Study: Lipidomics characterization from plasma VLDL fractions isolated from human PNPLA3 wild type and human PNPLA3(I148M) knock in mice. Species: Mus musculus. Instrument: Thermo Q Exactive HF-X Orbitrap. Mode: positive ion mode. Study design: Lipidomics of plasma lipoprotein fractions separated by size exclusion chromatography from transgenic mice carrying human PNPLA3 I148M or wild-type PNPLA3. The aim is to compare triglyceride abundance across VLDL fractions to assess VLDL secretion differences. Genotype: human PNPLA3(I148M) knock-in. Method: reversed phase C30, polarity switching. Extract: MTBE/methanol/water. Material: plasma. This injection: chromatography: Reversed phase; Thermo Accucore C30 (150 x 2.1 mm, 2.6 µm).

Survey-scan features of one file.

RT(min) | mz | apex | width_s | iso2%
17.11 | 728.679 | 1.5e5 | 5 | -
17.11 | 409.255 | 1.2e5 | 13 | -
17.12 | 939.850 | 3.6e5 | 7 | 56
17.12 | 961.831 | 3.0e5 | 9 | -
17.12 | 729.689 | 2.7e5 | 7 | -
17.12 | 754.695 | 1.7e5 | 6 | -
17.12 | 843.767 | 1.2e5 | 4 | -
17.12 | 341.157 | 1.0e5 | 11 | -
17.13 | 295.224 | 1.5e5 | 226 | -
17.13 | 282.117 | 1.2e5 | 27 | -
17.13 | 919.881 | 1.1e5 | 4 | -
17.13 | 623.501 | 9.3e4 | 7 | -
17.16 | 546.286 | 1.5e5 | 127 | -
17.16 | 229.105 | 1.4e5 | 14 | -
17.16 | 215.175 | 1.2e5 | 47 | -
17.16 | 281.160 | 1.2e5 | 10 | -
17.19 | 549.484 | 2.4e5 | 11 | -
17.19 | 716.552 | 1.3e5 | 18 | -
17.19 | 744.674 | 1.2e5 | 7 | -
17.19 | 254.169 | 1.2e5 | 9 | -
17.19 | 407.335 | 1.1e5 | 16 | -
17.19 | 321.204 | 1.1e5 | 15 | -
17.19 | 238.166 | 1.1e5 | 6 | -
17.19 | 233.154 | 1.1e5 | 11 | -
17.19 | 201.123 | 1.1e5 | 11 | -
17.19 | 373.183 | 1.0e5 | 10 | -
17.21 | 787.668 | 1.7e5 | 6 | -
17.21 | 665.600 | 1.5e5 | 58 | -
17.21 | 335.219 | 1.4e5 | 43 | -
17.21 | 251.125 | 1.3e5 | 72 | -
17.21 | 261.196 | 1.1e5 | 4 | -
17.21 | 748.521 | 1.1e5 | 10 | -
17.21 | 409.372 | 9.9e4 | 26 | -
17.22 | 204.124 | 1.4e5 | 28 | -
17.22 | 790.589 | 1.1e5 | 26 | -
17.22 | 589.604 | 1.0e5 | 11 | -
17.24 | 496.385 | 1.2e5 | 5 | -
17.24 | 747.523 | 1.1e5 | 18 | -
17.24 | 341.112 | 1.1e5 | 20 | -
17.24 | 341.230 | 1.0e5 | 9 | -
17.24 | 354.285 | 9.8e4 | 5 | -
17.25 | 437.193 | 1.5e5 | 21 | -
17.25 | 222.135 | 1.3e5 | 64 | -
17.25 | 279.158 | 1.2e5 | 15 | -
17.25 | 351.214 | 1.0e5 | 8 | -
17.25 | 295.151 | 9.9e4 | 11 | -
17.27 | 210.098 | 1.2e5 | 8 | -
17.27 | 349.235 | 1.1e5 | 15 | -
17.28 | 601.472 | 1.1e5 | 8 | -
17.30 | 265.127 | 1.2e5 | 8 | -
17.30 | 432.238 | 9.7e4 | 8 | -
17.30 | 266.223 | 9.4e4 | 6 | -
17.31 | 224.889 | 1.2e5 | 48 | -
17.33 | 263.149 | 1.5e5 | 21 | -
17.33 | 392.288 | 1.2e5 | 9 | -
17.33 | 242.035 | 1.2e5 | 13 | -
17.33 | 770.690 | 1.1e5 | 17 | -
17.33 | 381.340 | 1.1e5 | 16 | -
17.33 | 1071.940 | 1.0e5 | 5 | -
17.33 | 243.019 | 1.0e5 | 7 | -
17.33 | 275.147 | 9.6e4 | 6 | -
17.34 | 203.150 | 1.4e5 | 4 | -
17.34 | 360.324 | 1.2e5 | 7 | -
17.34 | 557.446 | 1.2e5 | 10 | -
17.34 | 703.540 | 1.2e5 | 21 | -
17.34 | 390.298 | 1.1e5 | 13 | -
17.34 | 278.160 | 1.1e5 | 5 | -
17.35 | 456.420 | 2.1e5 | 10 | -
17.35 | 220.935 | 1.3e5 | 14 | -
17.35 | 668.618 | 1.2e5 | 11 | -
17.35 | 476.307 | 1.1e5 | 5 | -
17.37 | 293.197 | 9.9e4 | 16 | -
17.38 | 282.117 | 1.0e5 | 20 | -
17.40 | 248.187 | 1.1e5 | 6 | -
17.40 | 240.190 | 1.1e5 | 11 | -
17.40 | 306.031 | 9.3e4 | 6 | -
17.41 | 748.522 | 1.1e5 | 9 | -
17.41 | 256.191 | 1.1e5 | 11 | -
17.43 | 315.177 | 3.0e5 | 537 | -
17.43 | 265.003 | 1.8e5 | 365 | -
17.43 | 365.192 | 1.1e5 | 6 | -
17.43 | 1000.902 | 1.1e5 | 12 | -
17.43 | 233.154 | 1.0e5 | 10 | -
17.43 | 1071.939 | 9.8e4 | 6 | -
17.44 | 271.176 | 1.5e5 | 68 | -
17.44 | 277.202 | 1.3e5 | 101 | -
17.44 | 270.156 | 1.1e5 | 15 | -
17.44 | 295.151 | 1.1e5 | 4 | -
17.44 | 281.234 | 9.9e4 | 14 | -
17.46 | 578.571 | 1.4e5 | 43 | -
17.46 | 409.255 | 1.3e5 | 13 | -
17.47 | 321.204 | 1.3e5 | 7 | -
17.47 | 589.604 | 1.1e5 | 6 | -
17.49 | 593.598 | 3.8e5 | 8 | -
17.49 | 615.581 | 2.8e5 | 7 | -
17.49 | 689.643 | 9.5e4 | 9 | -
17.50 | 229.105 | 1.3e5 | 5 | -
17.50 | 392.288 | 1.1e5 | 8 | -
17.50 | 432.238 | 1.1e5 | 10 | -
17.52 | 413.324 | 1.5e5 | 36 | -
17.52 | 751.633 | 1.3e5 | 20 | -
17.52 | 341.230 | 1.1e5 | 29 | -
17.53 | 254.161 | 1.7e5 | 359 | -
17.53 | 414.270 | 1.2e5 | 29 | -
17.53 | 294.228 | 1.2e5 | 7 | -
17.55 | 337.160 | 1.3e5 | 28 | -
17.55 | 409.199 | 1.3e5 | 15 | -
17.55 | 619.596 | 1.2e5 | 12 | -
17.55 | 278.160 | 1.1e5 | 9 | -
17.56 | 343.246 | 1.3e5 | 39 | -
17.56 | 278.269 | 1.0e5 | 13 | -
17.56 | 667.663 | 9.9e4 | 10 | -
17.56 | 211.169 | 9.6e4 | 7 | -
17.57 | 315.122 | 1.5e5 | 282 | -
17.57 | 227.212 | 1.4e5 | 41 | -
17.57 | 246.120 | 1.3e5 | 10 | -
17.59 | 771.612 | 3.2e5 | 11 | -
17.59 | 209.165 | 1.4e5 | 16 | -
17.59 | 242.035 | 1.1e5 | 21 | -
17.59 | 281.233 | 9.7e4 | 5 | -
17.60 | 1007.290 | 3.0e5 | 5 | 73
17.60 | 1033.305 | 2.6e5 | 5 | 85
17.60 | 264.181 | 1.4e5 | 40 | -
17.60 | 295.213 | 1.3e5 | 142 | -
17.60 | 235.191 | 1.3e5 | 85 | -
17.60 | 261.196 | 1.2e5 | 7 | -
17.60 | 311.145 | 1.1e5 | 5 | -
17.60 | 353.193 | 1.1e5 | 17 | -
17.60 | 210.099 | 9.5e4 | 6 | -
17.62 | 1051.315 | 2.6e5 | 4 | 63
17.62 | 251.223 | 1.1e5 | 16 | -
17.62 | 228.117 | 1.1e5 | 9 | -
17.62 | 240.108 | 9.4e4 | 11 | -
17.63 | 281.160 | 1.3e5 | 32 | -
17.65 | 243.019 | 1.1e5 | 21 | -
17.65 | 406.293 | 9.0e4 | 8 | -
17.66 | 956.877 | 2.2e5 | 5 | -
17.66 | 277.069 | 1.9e5 | 188 | -
17.66 | 919.880 | 1.7e5 | 6 | -
17.66 | 331.209 | 1.4e5 | 112 | -
17.68 | 577.568 | 3.1e5 | 142 | -
17.68 | 476.307 | 1.3e5 | 17 | -
17.68 | 217.120 | 1.1e5 | 22 | -
17.69 | 307.249 | 1.4e5 | 286 | -
17.69 | 364.305 | 1.3e5 | 15 | -
17.69 | 557.446 | 1.3e5 | 6 | -
17.69 | 275.146 | 1.1e5 | 5 | -
17.71 | 744.673 | 1.6e5 | 67 | -
17.71 | 241.070 | 1.5e5 | 128 | -
17.71 | 282.117 | 1.3e5 | 16 | -
17.71 | 366.139 | 1.2e5 | 42 | -
17.71 | 790.589 | 1.0e5 | 7 | -
17.71 | 506.472 | 9.6e4 | 9 | -
17.72 | 321.203 | 9.5e4 | 8 | -
17.74 | 233.153 | 1.1e5 | 8 | -
17.75 | 987.845 | 1.7e5 | 4 | -
17.75 | 965.864 | 1.2e5 | 5 | -
17.75 | 321.264 | 1.1e5 | 26 | -
17.75 | 349.234 | 1.1e5 | 9 | -
17.75 | 353.193 | 9.8e4 | 8 | -
17.76 | 676.603 | 3.0e5 | 8 | -
17.76 | 432.238 | 1.3e5 | 11 | -
17.76 | 353.230 | 1.2e5 | 11 | -
17.76 | 390.298 | 1.2e5 | 36 | -
17.76 | 249.146 | 1.1e5 | 11 | -
17.78 | 221.101 | 1.5e5 | 157 | -
17.78 | 240.153 | 1.2e5 | 15 | -
17.78 | 541.451 | 1.2e5 | 13 | -
17.78 | 296.171 | 1.1e5 | 9 | -
17.79 | 770.690 | 1.5e5 | 58 | -
17.79 | 716.552 | 1.5e5 | 15 | -
17.79 | 278.160 | 1.4e5 | 13 | -
17.79 | 266.147 | 1.3e5 | 16 | -
17.79 | 748.520 | 1.1e5 | 9 | -
17.79 | 311.144 | 1.1e5 | 6 | -
17.79 | 552.477 | 1.0e5 | 8 | -
17.81 | 340.332 | 1.5e5 | 56 | -
17.81 | 228.146 | 1.2e5 | 19 | -
17.81 | 337.138 | 1.0e5 | 15 | -
17.82 | 251.223 | 1.2e5 | 11 | -
17.82 | 305.157 | 1.0e5 | 7 | -
17.84 | 221.176 | 1.9e5 | 286 | -
17.84 | 267.144 | 1.1e5 | 18 | -
17.84 | 814.715 | 1.1e5 | 15 | -
17.84 | 229.191 | 1.0e5 | 9 | -
17.84 | 759.673 | 9.6e4 | 5 | -
17.85 | 286.238 | 1.3e5 | 11 | -
17.85 | 406.293 | 9.8e4 | 7 | -
17.87 | 563.533 | 3.3e5 | 136 | -
17.87 | 248.187 | 1.4e5 | 30 | -
17.87 | 272.970 | 1.3e5 | 22 | -
17.87 | 320.256 | 1.1e5 | 26 | -
17.88 | 220.935 | 1.5e5 | 33 | -
17.88 | 323.145 | 1.5e5 | 71 | -
17.88 | 360.324 | 1.4e5 | 26 | -
17.88 | 263.149 | 1.1e5 | 15 | -
17.88 | 476.307 | 1.0e5 | 9 | -
17.90 | 557.446 | 1.4e5 | 12 | -
17.90 | 790.589 | 1.3e5 | 8 | -
17.90 | 407.335 | 1.1e5 | 10 | -
17.91 | 224.886 | 1.3e5 | 26 | -
17.91 | 207.149 | 1.1e5 | 22 | -
17.91 | 309.167 | 1.1e5 | 17 | -
17.93 | 1026.934 | 1.6e5 | 5 | -
17.93 | 244.140 | 1.5e5 | 222 | -
17.93 | 294.228 | 1.1e5 | 14 | -
17.93 | 223.070 | 1.0e5 | 11 | -
17.93 | 369.261 | 9.2e4 | 10 | -
17.94 | 341.112 | 1.3e5 | 11 | -
17.94 | 1052.948 | 1.3e5 | 4 | -
17.96 | 1011.917 | 1.8e5 | 4 | -
17.96 | 283.187 | 1.6e5 | 233 | -
17.96 | 272.186 | 1.4e5 | 18 | -
17.96 | 429.319 | 1.2e5 | 33 | -
17.96 | 281.160 | 1.2e5 | 17 | -
17.96 | 210.085 | 1.1e5 | 8 | -
17.96 | 238.166 | 1.1e5 | 10 | -
17.97 | 203.150 | 1.2e5 | 44 | -
17.97 | 222.171 | 1.1e5 | 5 | -
17.99 | 309.131 | 1.6e5 | 183 | -
17.99 | 305.157 | 1.0e5 | 7 | -
18.00 | 605.599 | 2.5e5 | 152 | -
18.00 | 261.242 | 1.2e5 | 31 | -
18.00 | 217.120 | 1.2e5 | 15 | -
18.00 | 751.633 | 1.1e5 | 7 | -
18.00 | 246.120 | 1.1e5 | 27 | -
18.01 | 235.155 | 2.5e5 | 221 | -
18.01 | 457.277 | 2.2e5 | 379 | -
18.01 | 335.219 | 1.4e5 | 17 | -
18.01 | 263.187 | 1.2e5 | 11 | -
18.01 | 987.846 | 1.2e5 | 7 | -
18.04 | 222.135 | 1.5e5 | 57 | -
18.04 | 353.230 | 1.2e5 | 17 | -
18.04 | 430.364 | 9.6e4 | 10 | -
18.06 | 381.149 | 1.4e5 | 70 | -
18.06 | 201.123 | 1.3e5 | 7 | -
18.06 | 228.117 | 9.7e4 | 15 | -
18.07 | 748.521 | 1.5e5 | 17 | -
18.07 | 233.154 | 1.1e5 | 6 | -
18.07 | 497.425 | 1.0e5 | 11 | -
18.09 | 293.172 | 1.7e5 | 30 | -
18.09 | 315.122 | 1.5e5 | 12 | -
18.09 | 487.361 | 1.2e5 | 13 | -
18.09 | 208.039 | 1.0e5 | 15 | -
18.10 | 243.019 | 1.3e5 | 12 | -
18.10 | 270.156 | 1.2e5 | 38 | -
18.10 | 266.147 | 1.1e5 | 10 | -
18.10 | 264.181 | 1.0e5 | 12 | -
18.12 | 1107.324 | 1.9e5 | 3 | -
18.12 | 329.157 | 1.3e5 | 10 | -
18.12 | 1123.337 | 1.2e5 | 3 | -
18.12 | 341.230 | 1.0e5 | 14 | -
18.13 | 1125.335 | 2.2e5 | 4 | 74
18.13 | 240.108 | 1.2e5 | 43 | -
18.13 | 373.183 | 1.1e5 | 29 | -
18.13 | 218.108 | 1.1e5 | 5 | -
18.15 | 714.689 | 2.8e5 | 6 | -
18.15 | 1081.308 | 1.7e5 | 4 | 104
18.15 | 432.238 | 1.4e5 | 9 | -
18.15 | 747.523 | 1.3e5 | 25 | -
18.15 | 419.315 | 1.2e5 | 11 | -
18.16 | 241.202 | 3.5e5 | 422 | -
18.16 | 697.661 | 1.6e5 | 5 | -
18.16 | 689.643 | 1.5e5 | 47 | -
18.16 | 207.149 | 1.3e5 | 5 | -
18.16 | 211.093 | 1.3e5 | 37 | -
18.16 | 224.885 | 1.2e5 | 15 | -
18.16 | 261.196 | 1.2e5 | 9 | -
18.16 | 365.192 | 1.2e5 | 24 | -
18.16 | 667.663 | 1.1e5 | 7 | -
18.16 | 230.175 | 1.0e5 | 6 | -
18.18 | 341.157 | 1.6e5 | 54 | -
18.18 | 801.495 | 1.4e5 | 22 | -
18.18 | 229.105 | 1.4e5 | 50 | -
18.18 | 716.553 | 1.3e5 | 15 | -
18.18 | 381.341 | 1.2e5 | 12 | -
18.18 | 357.152 | 1.1e5 | 8 | -
18.19 | 293.209 | 1.3e5 | 122 | -
18.19 | 732.547 | 1.0e5 | 7 | -
18.20 | 258.156 | 1.6e5 | 60 | -
18.20 | 228.146 | 1.5e5 | 47 | -
18.20 | 703.540 | 1.3e5 | 33 | -
18.20 | 211.144 | 1.3e5 | 7 | -
18.20 | 242.161 | 1.1e5 | 6 | -
18.22 | 339.214 | 1.4e5 | 5 | -
18.22 | 245.172 | 1.3e5 | 24 | -
18.22 | 476.307 | 1.0e5 | 12 | -
18.23 | 230.124 | 3.7e5 | 392 | -
18.23 | 251.125 | 1.3e5 | 18 | -
18.23 | 510.403 | 1.3e5 | 11 | -
18.23 | 335.978 | 1.1e5 | 11 | -
18.23 | 275.146 | 1.1e5 | 7 | -
18.23 | 578.570 | 1.1e5 | 7 | -
18.23 | 302.234 | 1.1e5 | 5 | -
18.25 | 496.385 | 1.6e5 | 89 | -
18.25 | 726.611 | 1.5e5 | 31 | -
18.25 | 240.153 | 1.4e5 | 11 | -
18.25 | 240.190 | 1.3e5 | 52 | -
18.25 | 227.212 | 1.3e5 | 25 | -
18.25 | 309.167 | 1.2e5 | 11 | -
18.25 | 235.118 | 1.2e5 | 8 | -
18.25 | 212.139 | 1.1e5 | 10 | -
18.25 | 337.198 | 1.1e5 | 11 | -
18.25 | 307.188 | 9.8e4 | 7 | -
18.26 | 356.285 | 2.1e5 | 310 | -
18.26 | 453.398 | 1.5e5 | 38 | -
18.26 | 235.191 | 1.4e5 | 15 | -
18.26 | 340.332 | 1.4e5 | 21 | -
18.26 | 321.264 | 1.3e5 | 25 | -
18.26 | 364.305 | 1.2e5 | 18 | -
18.26 | 286.238 | 1.2e5 | 18 | -
18.26 | 503.494 | 1.1e5 | 6 | -
18.26 | 207.149 | 1.1e5 | 5 | -
18.26 | 790.590 | 1.1e5 | 13 | -
18.26 | 366.140 | 1.1e5 | 10 | -
18.26 | 562.576 | 1.0e5 | 12 | -
18.28 | 557.446 | 1.3e5 | 5 | -
18.28 | 220.106 | 1.1e5 | 6 | -
18.31 | 343.154 | 1.3e5 | 9 | -
18.31 | 201.123 | 1.1e5 | 12 | -
18.31 | 204.134 | 1.1e5 | 9 | -
18.31 | 241.155 | 1.1e5 | 13 | -
18.32 | 341.157 | 1.2e5 | 14 | -
18.32 | 265.177 | 1.0e5 | 17 | -
18.32 | 766.717 | 9.3e4 | 5 | -
18.34 | 323.145 | 1.6e5 | 69 | -
18.34 | 243.019 | 1.1e5 | 4 | -
18.34 | 564.536 | 1.1e5 | 8 | -
18.34 | 601.472 | 1.1e5 | 7 | -
18.34 | 370.332 | 9.4e4 | 4 | -
18.35 | 240.145 | 1.8e5 | 472 | -
18.35 | 360.324 | 1.4e5 | 24 | -
18.35 | 751.633 | 1.2e5 | 13 | -
18.35 | 814.715 | 1.1e5 | 7 | -
18.37 | 270.156 | 1.2e5 | 7 | -
18.38 | 339.214 | 1.6e5 | 14 | -
18.38 | 248.187 | 1.1e5 | 5 | -
18.40 | 354.285 | 1.1e5 | 9 | -
18.41 | 295.224 | 1.3e5 | 9 | -
18.41 | 293.209 | 1.3e5 | 5 | -
18.41 | 245.161 | 1.1e5 | 24 | -
18.41 | 212.176 | 1.1e5 | 22 | -
18.42 | 279.158 | 1.5e5 | 27 | -
18.42 | 759.674 | 1.4e5 | 13 | -
18.42 | 272.186 | 1.2e5 | 31 | -
18.42 | 251.223 | 1.1e5 | 15 | -
18.44 | 261.196 | 1.3e5 | 14 | -
18.44 | 218.108 | 1.2e5 | 11 | -
18.44 | 243.182 | 1.1e5 | 6 | -
18.45 | 301.126 | 9.9e4 | 6 | -
18.47 | 1026.930 | 2.9e5 | 6 | -
18.47 | 219.145 | 2.6e5 | 207 | -
18.47 | 205.075 | 2.3e5 | 238 | -
18.47 | 1052.947 | 1.9e5 | 8 | -
18.47 | 272.970 | 1.9e5 | 37 | -
18.47 | 679.636 | 1.7e5 | 16 | -
18.47 | 343.154 | 1.4e5 | 38 | -
18.47 | 510.404 | 1.1e5 | 6 | -
18.47 | 353.230 | 1.0e5 | 8 | -
18.48 | 1011.917 | 1.9e5 | 7 | -
18.48 | 207.149 | 1.4e5 | 14 | -
18.48 | 335.978 | 1.2e5 | 6 | -
18.48 | 248.112 | 9.1e4 | 6 | -
18.50 | 430.364 | 1.1e5 | 15 | -
18.50 | 667.663 | 9.5e4 | 7 | -
18.51 | 286.238 | 1.3e5 | 8 | -
18.51 | 349.234 | 1.1e5 | 17 | -
18.51 | 281.172 | 1.0e5 | 6 | -
18.53 | 343.246 | 1.3e5 | 40 | -
18.53 | 335.255 | 1.2e5 | 12 | -
18.53 | 476.307 | 1.2e5 | 16 | -
18.54 | 562.576 | 1.2e5 | 23 | -
18.56 | 378.321 | 1.5e5 | 37 | -
18.56 | 790.590 | 1.4e5 | 8 | -
18.56 | 248.187 | 1.3e5 | 11 | -
18.56 | 212.140 | 1.0e5 | 10 | -
18.56 | 241.155 | 9.5e4 | 7 | -
18.57 | 534.544 | 1.9e5 | 134 | -
18.57 | 1156.329 | 1.3e5 | 4 | -
18.57 | 245.136 | 1.2e5 | 12 | -
18.59 | 235.130 | 2.2e5 | 823 | -
18.59 | 323.219 | 1.8e5 | 263 | -
18.59 | 281.234 | 1.2e5 | 21 | -
18.59 | 218.108 | 1.1e5 | 20 | -
18.59 | 273.156 | 9.7e4 | 8 | -
18.59 | 355.245 | 9.1e4 | 6 | -
18.60 | 748.522 | 1.5e5 | 25 | -
18.60 | 216.146 | 1.5e5 | 6 | -
18.60 | 549.537 | 1.4e5 | 23 | -
18.60 | 732.548 | 1.3e5 | 9 | -
18.60 | 223.070 | 1.3e5 | 16 | -
18.60 | 341.230 | 1.2e5 | 42 | -
18.62 | 271.176 | 1.4e5 | 22 | -
18.64 | 373.183 | 1.4e5 | 40 | -
18.64 | 740.578 | 1.3e5 | 17 | -
18.66 | 716.552 | 9.6e4 | 5 | -
18.67 | 512.301 | 1.8e5 | 242 | -
18.67 | 235.191 | 1.6e5 | 13 | -
18.67 | 1017.894 | 1.6e5 | 4 | -
18.67 | 995.911 | 1.5e5 | 4 | -
